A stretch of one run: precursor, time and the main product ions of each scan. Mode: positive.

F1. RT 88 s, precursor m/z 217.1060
91.0535:176 101.0230:98 111.0489:159 129.0497:146 136.1246:149 155.0645:166 155.1091:220 159.1183:102 161.9975:95 163.0772:152 173.0864:261 183.1033:193 199.1750:176 201.1099:186 217.1067:999

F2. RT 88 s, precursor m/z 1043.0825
103.8965:269 104.0688:233 122.0799:999 123.0859:297 124.0826:187 125.0367:182 267.1206:265 367.3748:164 410.1334:146 489.9028:205 495.8344:123 538.8161:155 583.0129:205 760.8841:178 771.0239:96 772.7803:201 842.0121:255 910.8985:155 920.9459:214 944.0073:192 954.8309:146 1007.7780:146

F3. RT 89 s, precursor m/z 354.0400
144.0699:274 163.0290:354 169.9985:362 179.0291:362 207.0224:370 239.0923:435 249.0411:250 249.0788:274 253.0287:379 267.0517:999 271.8953:500 311.0369:483 313.0372:129 337.0099:258 354.0363:161

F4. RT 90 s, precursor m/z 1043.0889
94.0408:428 104.0730:297 122.0815:999 123.0816:392 123.9167:202 124.0805:375 288.0025:161 293.1057:208 454.1436:36 535.0624:244 587.4427:178 642.8582:166 698.4416:303 707.9622:137 836.1738:226 938.8359:190 972.7107:202 1039.1062:101

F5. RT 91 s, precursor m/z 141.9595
85.0662:336 111.0428:836 123.0780:947 124.0141:439 125.0941:999 139.9857:500

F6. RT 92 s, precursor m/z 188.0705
126.0212:91 139.1073:261 143.0743:209 143.9936:340 144.0747:340 146.0524:372 146.0885:464 146.1390:78 147.0488:411 158.9705:536 168.8548:209 169.0873:307 170.0503:300 174.1395:242 174.8353:111 181.9751:398 188.0742:999

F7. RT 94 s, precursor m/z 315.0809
105.0343:177 121.0608:245 123.1164:223 124.9300:114 148.8938:135 149.0553:303 149.1049:211 150.0678:253 192.9870:93 244.8891:278 263.0779:181 267.1564:131 315.0772:999

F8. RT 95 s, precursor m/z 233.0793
95.0886:80 123.1169:408 130.0612:357 155.0671:357 160.0602:343 173.0787:510 174.0844:408 179.1037:445 204.0697:321 212.0206:299 217.1068:999 233.0809:853

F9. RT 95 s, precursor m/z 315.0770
85.0570:340 105.0324:313 114.0904:211 131.8858:320 149.0589:741 150.0634:401 152.1009:211 182.0395:292 185.0722:326 194.0573:374 201.0480:347 203.0742:489 233.8605:41 257.0657:476 298.2948:428 308.0417:211 315.0779:999

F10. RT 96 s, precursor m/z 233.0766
111.0448:401 123.0816:246 129.0520:235 144.0485:32 155.0657:235 173.0817:491 183.9218:214 214.0459:176 215.1701:320 217.1066:999 231.0116:139 233.0765:871

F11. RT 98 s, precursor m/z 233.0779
102.0528:436 108.9930:428 123.0794:330 135.1384:481 141.0721:398 144.9973:398 171.0993:406 173.0814:458 197.0793:368 199.0910:308 203.0232:428 217.1019:796 218.1078:360 233.0749:999

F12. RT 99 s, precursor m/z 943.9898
114.0904:237 156.0738:158 249.0632:302 353.0646:197 357.2118:166 427.3239:171 473.0530:259 502.8936:197 509.9934:245 547.9222:158 559.9560:166 609.2707:206 624.7014:184 693.3597:245 747.9929:245 767.0497:162 811.0883:166 825.3327:175 871.1024:171 886.9985:166 913.8715:210 943.9871:999

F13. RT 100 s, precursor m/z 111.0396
87.0039:985 97.0311:999 98.9538:416 99.0192:943

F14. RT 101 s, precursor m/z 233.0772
101.0611:348 112.0863:116 143.9936:326 153.0832:181 159.0232:101 173.0813:442 198.0489:304 199.0938:282 202.9779:130 217.1068:999 233.0781:731

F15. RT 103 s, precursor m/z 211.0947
89.0576:188 98.0560:128 105.0364:141 125.9877:118 127.0745:138 136.1223:239 149.0587:999 153.0560:215 157.0015:229 171.9558:148 175.0983:215 193.2246:34 195.1162:195 196.1259:182

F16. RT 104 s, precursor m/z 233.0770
101.0631:357 119.0938:109 131.0356:243 146.0453:200 155.0720:109 158.0845:190 175.0957:266 197.1156:271 199.0943:238 207.0539:119 211.9628:90 215.0884:162 215.1292:266 216.1568:200 217.1070:856 217.1400:224 233.0769:999

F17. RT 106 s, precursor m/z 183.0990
85.0258:151 93.0640:151 97.9733:183 98.9735:139 113.9622:305 115.9774:160 119.0504:163 121.0981:148 123.0816:186 140.9540:177 141.9569:450 143.9936:299 147.9542:160 149.9850:145 156.1396:285 158.9680:157 159.9675:645 162.0119:200 165.0892:253 165.1196:160 167.1040:163 183.1007:999

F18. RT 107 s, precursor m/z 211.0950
105.0364:431 107.0673:396 129.1310:103 134.0705:542 149.0608:999 150.0678:732 151.0362:594 151.1975:344 157.1036:310 180.1000:715 185.9819:491 192.1071:293 192.9511:637 195.0611:396 195.1222:129 195.1499:413 211.0953:336

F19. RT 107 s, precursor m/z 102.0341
79.0205:531 88.0217:999 97.0291:484

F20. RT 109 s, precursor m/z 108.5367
90.9474:187 97.5135:68 98.5107:999 98.7147:48 98.7838:51 99.2447:95 104.0162:175

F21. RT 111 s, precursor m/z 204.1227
79.0524:495 97.9892:521 116.0803:521 131.9796:230 162.0079:239 162.9987:97 167.0849:362 168.0706:327 169.0824:380 173.0474:548 185.0750:451 185.1075:486 187.0902:999 187.8575:336 193.0618:557

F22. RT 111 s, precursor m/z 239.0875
113.0608:307 115.0374:156 135.0830:202 151.0949:165 154.0514:247 159.1110:211 160.0879:252 163.0788:449 175.0353:312 205.1219:73 221.1128:179 222.0804:156 223.0146:238 223.1123:266 223.1393:275 239.0907:999

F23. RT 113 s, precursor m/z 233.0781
129.0497:204 135.1245:232 153.0561:204 153.0880:285 155.0690:375 161.0577:184 173.0790:257 181.1233:179 199.1330:224 202.0895:261 209.0439:277 215.0913:212 215.1263:245 216.1580:228 217.0257:179 217.1076:999 218.1019:175 218.1459:294 222.0715:216 224.0816:318 231.0599:269 233.0753:473

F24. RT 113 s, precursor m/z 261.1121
84.0461:520 104.0668:260 111.0762:403 130.0465:327 132.1165:562 133.1032:453 134.1050:243 162.9707:655 175.0220:386 199.1218:453 207.1426:395 209.1199:437 209.1531:512 210.1346:445 219.0365:487 219.8994:336 225.1482:630 227.0943:479 227.1901:185 239.0787:470 243.0604:470 261.1161:999

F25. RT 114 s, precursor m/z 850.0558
140.0703:405 204.0896:586 249.1510:371 262.1116:405 268.9955:454 315.0876:405 343.0879:380 353.0160:371 375.0775:396 475.2000:405 477.9645:396 502.1583:371 516.7904:495 532.9949:363 539.0980:454 563.1499:438 632.9816:479 802.1901:371 807.9907:999 808.9898:949 809.0626:454 850.0527:611

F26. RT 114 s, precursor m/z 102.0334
79.0177:974 88.0223:999 91.0232:724 97.0252:887

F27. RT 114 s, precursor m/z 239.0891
95.0847:230 97.0311:170 105.0344:208 113.1453:55 134.1073:157 141.0862:255 148.1065:251 151.1144:145 154.9210:153 156.1383:26 164.0764:298 170.0607:179 176.1020:213 187.1060:238 193.0589:106 205.1531:187 219.0276:251 239.0859:999

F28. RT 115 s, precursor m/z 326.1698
95.0575:650 110.0707:650 154.0069:518 169.0149:566 173.0002:746 221.1215:734 224.0815:433 236.1247:903 240.9913:446 244.0190:963 249.1102:915 256.8471:482 265.1748:722 280.1606:494 281.1678:542 281.2045:505 282.0418:542 282.1420:566 287.0888:542 295.0555:530 304.1532:686 326.1707:999

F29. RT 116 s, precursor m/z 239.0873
89.0577:639 95.0498:802 105.0324:442 163.0806:999 164.0739:511 181.0885:244 195.0528:662 200.0402:744 203.0855:232 223.1452:581 234.8039:70

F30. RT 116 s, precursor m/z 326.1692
153.0905:717 156.0787:538 179.0717:410 182.0770:500 190.0544:999 211.1416:269 239.2293:461 242.0541:730 253.1584:500 262.0087:410 263.1652:602 266.7700:756 280.1620:500 282.0953:589 289.1776:717 291.1960:781 302.0939:769 311.2460:295

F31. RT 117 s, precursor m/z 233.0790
111.0428:281 118.0483:281 138.0683:556 139.9645:260 155.0672:260 170.0790:380 173.0778:661 179.0612:359 187.0980:373 195.9090:387 217.1047:999 217.1635:366

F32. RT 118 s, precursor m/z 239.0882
86.1035:320 105.0325:611 125.0635:135 143.0316:223 147.0441:223 151.0925:287 163.0757:552 177.1193:169 179.1065:190 211.0522:211 211.1360:152 218.0492:308 223.0860:173 223.1127:253 239.0850:999

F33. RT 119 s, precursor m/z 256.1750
81.0695:265 88.0364:221 99.0409:292 123.0773:304 127.0746:254 133.0872:326 151.0974:204 163.0749:646 211.9369:304 216.0050:116 225.1573:127 231.9251:237 236.9198:171 239.1505:999 242.0451:320

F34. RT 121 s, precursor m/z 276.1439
89.0577:403 99.0408:449 101.0591:486 105.0752:779 110.0729:495 145.8244:605 146.0789:431 153.0684:376 158.9129:550 161.0603:422 179.1090:532 204.9596:440 211.0203:413 213.9326:532 222.0864:440 223.1393:999 230.1422:624 240.0973:468 241.1026:413 257.2489:596 259.0567:532 259.0887:376

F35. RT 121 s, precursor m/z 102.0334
88.0195:999 90.5270:333 91.0252:467 97.5292:169 99.5301:323

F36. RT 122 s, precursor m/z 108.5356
98.5112:999

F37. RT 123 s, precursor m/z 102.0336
79.0152:422 79.0364:513 80.0150:136 84.9598:376 88.0228:999 97.0284:739

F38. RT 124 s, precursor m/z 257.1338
97.9852:771 105.0344:857 117.0955:728 148.1259:756 163.0724:999 185.0613:828 187.0680:956 211.1618:800 219.2131:528 221.0802:600 221.1452:614 239.1279:685 241.1395:471

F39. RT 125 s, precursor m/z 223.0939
84.0808:160 95.0460:247 127.1150:407 159.9748:333 163.2018:160 179.9935:166 183.1140:432 187.1097:389 189.0118:197 223.0927:999

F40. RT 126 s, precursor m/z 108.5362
86.5061:310 86.6207:132 89.9624:383 97.5155:283 98.5095:999 98.7720:100 99.0132:278

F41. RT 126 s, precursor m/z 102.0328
79.0205:491 88.0219:999 88.0811:181 97.0282:508

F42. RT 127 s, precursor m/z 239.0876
109.1010:170 112.8538:36 125.0302:254 133.0838:236 133.1033:351 163.1028:363 167.1106:394 175.0748:254 177.1616:303 193.1226:309 194.1516:309 197.0543:236 203.1054:291 205.1049:266 220.1000:484 221.1335:339 223.0859:291 239.0872:999

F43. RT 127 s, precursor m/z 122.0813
79.0205:504 88.0247:637 91.0252:168 97.0284:619 100.0317:530 102.0348:548 122.0806:999

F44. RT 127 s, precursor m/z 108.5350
87.0042:461 98.5111:999 98.6298:130 98.7502:65

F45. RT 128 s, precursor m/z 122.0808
79.0188:319 84.9562:439 88.0227:546 91.0240:291 97.0297:999 98.0128:245 100.0285:537 102.0347:287 104.0689:509 104.9998:245 106.1314:88 109.0387:402 111.0344:278 122.0830:763

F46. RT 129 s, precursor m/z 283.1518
113.0228:292 134.1028:271 161.1335:333 163.0723:312 165.1734:369 175.0774:282 198.7714:225 211.0926:210 223.0685:343 223.1097:220 229.0368:256 233.9731:113 240.1590:246 241.0409:312 241.1427:184 246.1198:225 249.1480:277 265.1362:220 266.1082:271 266.1536:230 267.1729:307 283.1516:999

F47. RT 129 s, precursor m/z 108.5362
97.5123:183 98.5132:999 107.0159:268

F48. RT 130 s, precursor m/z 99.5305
98.9855:999 99.0765:637

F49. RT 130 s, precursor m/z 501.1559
137.0611:298 185.0777:244 217.1012:262 243.1163:230 269.1425:208 275.0713:194 279.0652:194 281.0981:253 286.1568:217 289.1001:185 299.1578:316 303.0797:217 305.0938:253 311.0533:253 314.1781:285 355.0136:185 357.1744:217 413.6602:262 417.0878:221 430.2839:335 498.0819:221 501.1603:999

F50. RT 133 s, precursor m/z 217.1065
89.0577:208 97.1036:395 106.0433:402 111.0425:409 122.0318:430 125.1101:381 139.0745:520 141.0909:375 143.1100:284 155.0696:395 155.1017:395 161.0930:208 173.0776:347 174.9353:257 183.1011:999 183.1435:437 184.1081:527 199.0910:208 201.1157:368 204.0584:111 217.1027:964

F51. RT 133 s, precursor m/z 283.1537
95.0459:340 99.0428:367 110.9757:469 123.0728:421 129.0678:374 133.0801:360 149.0613:360 163.1052:320 179.1382:401 215.0476:326 229.2203:401 235.0964:380 236.1431:401 245.1569:326 247.1218:394 260.0014:367 265.1458:564 265.1717:415 268.0769:578 268.1485:326 281.1379:320 283.1542:999

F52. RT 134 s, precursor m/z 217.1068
81.9795:315 86.0979:246 111.0449:255 113.0461:260 125.0524:210 129.0589:228 141.0603:242 143.9961:297 153.1324:324 155.0670:214 155.1093:242 156.0739:255 165.1274:278 173.0779:529 174.0898:365 175.0643:306 182.0905:214 183.0974:484 194.9697:224 201.1145:319 206.0655:292 217.1055:999

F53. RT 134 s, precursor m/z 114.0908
94.0447:83 97.1037:102 114.0911:999

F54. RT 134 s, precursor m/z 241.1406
90.9721:360 101.0571:522 101.1391:207 119.0830:423 132.1006:306 138.0683:639 165.0968:468 169.0487:369 177.0901:513 183.0602:252 187.0518:540 195.1335:693 197.0627:405 199.0013:486 200.2062:495 207.1341:882 209.0469:297 215.0623:387 219.0466:999 223.1364:387 241.1419:486

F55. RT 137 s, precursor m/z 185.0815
97.0630:277 105.0732:211 107.0858:211 111.0805:229 125.0590:317 125.9833:216 127.0410:251 127.0925:277 128.0625:216 139.0417:216 141.0461:370 141.0981:273 143.9961:207 150.1361:246 153.0562:493 155.0325:471 160.9619:220 162.0584:251 162.9986:246 170.0530:211 171.0629:357 185.0833:999

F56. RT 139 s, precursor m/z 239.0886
85.1010:99 95.0460:48 97.0292:40 109.1040:79 123.1147:52 133.0826:35 150.0995:60 163.0773:85 164.0816:50 175.1115:49 179.0984:75 179.9214:79 182.0797:58 194.0518:71 198.1161:71 205.1207:68 207.1054:61 210.9886:29 219.0836:72 223.1155:51 237.1033:51 239.0899:999

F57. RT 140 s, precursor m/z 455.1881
133.0757:57 159.0909:63 181.1126:86 193.1225:71 194.8308:77 223.1393:57 239.0900:999 239.1246:64 239.1347:150 240.0948:223 241.0951:53 241.1355:65 257.1038:81 268.0704:82 296.1562:71 327.1854:91 350.1794:68 382.7356:59 412.7023:78 444.1419:70 453.1740:61 453.2501:64

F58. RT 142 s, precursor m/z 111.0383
87.0022:226 94.0697:500 99.0111:999 99.9510:445

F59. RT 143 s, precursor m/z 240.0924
87.0467:155 95.0866:227 125.0634:294 131.0675:143 135.1014:193 163.0138:273 164.2064:269 165.0941:201 177.1271:168 182.0851:248 184.8234:46 187.9908:311 190.9489:189 201.0762:97 203.1082:155 205.1247:390 205.1902:172 207.0997:193 221.1127:180 224.1203:256 240.0939:999

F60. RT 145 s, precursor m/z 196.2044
84.9580:371 89.0558:405 123.0904:363 135.1176:545 151.1120:396 152.0690:363 161.0072:339 175.0825:479 178.0914:363 179.0664:405 196.2053:999

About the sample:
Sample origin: Homo sapiens
MS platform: maXis
This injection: extract: ethanol-water (1:1); method: C18 reverse phase, ESI positive, maXis; material: skin swab; clinical group: psoriasis
Dataset: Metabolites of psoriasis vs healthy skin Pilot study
